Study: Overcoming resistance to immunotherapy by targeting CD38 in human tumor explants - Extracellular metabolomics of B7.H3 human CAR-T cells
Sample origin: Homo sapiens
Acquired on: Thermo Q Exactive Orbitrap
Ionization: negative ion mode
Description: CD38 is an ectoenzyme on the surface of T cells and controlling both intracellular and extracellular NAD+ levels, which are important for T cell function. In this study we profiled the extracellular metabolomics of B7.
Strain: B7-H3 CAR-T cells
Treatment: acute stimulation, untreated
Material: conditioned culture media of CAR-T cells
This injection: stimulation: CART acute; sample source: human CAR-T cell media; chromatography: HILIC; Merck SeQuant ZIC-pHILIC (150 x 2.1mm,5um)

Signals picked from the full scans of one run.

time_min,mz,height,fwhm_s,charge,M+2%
2.02,117.034,1.8e7,9,1,-
2.02,230.996,1.4e7,9,1,19
2.02,171.059,9.1e6,9,1,-
2.02,158.061,7.4e6,9,1,-
2.04,143.107,2.7e7,7,1,-
2.04,433.016,4.2e6,11,-,-
2.04,114.038,2.9e6,11,-,-
2.06,355.073,5.5e6,15,1,-
2.08,641.211,9.0e6,7,1,-
2.08,351.033,4.4e6,7,-,-
2.08,277.017,3.5e6,5,-,-
2.10,307.111,5.1e7,9,1,4
2.10,217.017,3.0e6,8,1,-
2.12,94.980,1.8e7,11,-,-
2.12,448.306,5.0e6,11,1,7
2.12,229.134,4.0e6,10,1,-
2.15,187.007,8.9e7,9,1,4
2.15,129.092,3.9e7,5,1,-
2.15,425.138,5.0e6,7,1,-
2.19,153.022,4.9e7,12,1,4
2.19,350.118,1.8e7,6,1,4
2.19,289.118,6.1e6,6,1,-
2.19,262.578,4.7e6,6,2,-
2.19,255.113,4.1e6,7,1,-
2.19,714.181,3.6e6,6,1,10
2.19,272.140,3.1e6,6,1,-
2.19,464.301,2.8e6,5,1,-
2.19,372.156,2.6e6,7,1,-
2.21,526.164,1.9e7,6,1,4
2.21,115.076,1.8e7,10,1,-
2.21,680.197,3.8e6,5,1,13
2.23,452.095,6.5e6,9,1,6
2.31,129.055,5.0e7,21,1,-
2.31,182.045,4.4e6,15,1,-
2.33,135.056,4.1e6,26,-,-
2.42,203.002,1.6e7,10,1,4
2.46,94.980,1.7e7,5,-,-
2.48,125.024,2.9e6,10,1,-
2.50,172.991,1.2e7,9,1,4
2.52,149.001,3.2e6,12,1,-
2.60,91.022,3.9e6,12,-,-
2.74,192.066,3.4e7,27,1,-
2.74,371.059,1.8e7,16,1,4
2.75,513.154,3.8e6,49,1,4
2.79,94.980,1.7e7,5,-,-
2.85,115.040,4.6e6,16,1,-
2.93,188.986,1.8e7,9,1,4
2.99,126.002,9.9e6,17,1,5
2.99,101.060,6.0e6,22,1,-
3.01,169.991,4.2e6,16,1,4
3.01,135.945,3.7e6,88,-,-
3.03,178.051,5.1e7,17,1,-
3.05,121.040,8.8e6,10,1,1
3.10,121.029,2.8e7,14,1,1
3.12,94.980,1.9e7,30,-,-
3.20,353.048,2.5e8,16,1,4
3.20,176.020,8.5e6,14,2,-
3.20,375.030,4.1e6,17,-,-
3.24,259.045,6.2e6,15,1,2
3.30,111.008,1.4e7,10,1,1
3.43,94.980,1.9e7,7,-,-
3.45,267.090,3.8e6,26,1,4
3.53,183.066,3.1e6,13,1,-
3.68,137.035,2.7e6,20,1,-
3.72,229.035,5.3e6,21,1,-
3.74,168.066,1.7e7,15,1,1
3.74,150.056,3.2e6,15,1,-
3.80,129.019,2.1e7,10,1,1
3.80,111.008,3.4e6,12,1,-
3.80,101.024,2.8e6,12,1,-
3.82,94.980,1.8e7,7,-,-
3.86,94.980,2.0e7,30,-,-
3.94,111.020,4.6e6,13,1,-
3.99,204.066,3.3e6,19,1,-
4.05,289.101,6.0e6,36,1,5
4.11,212.002,2.7e6,14,1,5
4.17,103.040,3.2e6,9,-,-
4.19,172.957,3.3e6,7,-,-
4.25,135.945,3.8e6,66,-,-
4.27,94.980,2.1e7,22,-,-
4.28,103.040,3.6e6,17,-,-
4.30,178.051,2.9e7,23,1,-
4.38,135.945,3.7e6,59,-,-
4.44,373.084,3.8e6,59,1,5
4.44,112.051,2.7e6,3,-,-
4.46,228.126,6.9e7,51,1,1
4.46,94.980,2.1e7,31,-,-
4.48,218.103,2.2e7,40,-,-
4.48,87.008,1.1e7,23,1,1
4.53,117.034,4.3e6,23,-,-
4.59,196.072,6.1e6,37,1,-
4.59,243.080,3.9e6,34,1,-
4.63,112.051,3.8e7,15,1,1
4.65,326.124,3.8e6,36,1,-
4.67,110.975,3.1e6,5,-,-
4.69,129.019,7.0e6,16,-,-
4.71,73.029,4.2e6,18,1,-
4.74,87.009,2.9e6,15,-,-
4.80,111.020,6.0e6,7,-,-
4.84,308.115,2.9e7,56,1,4
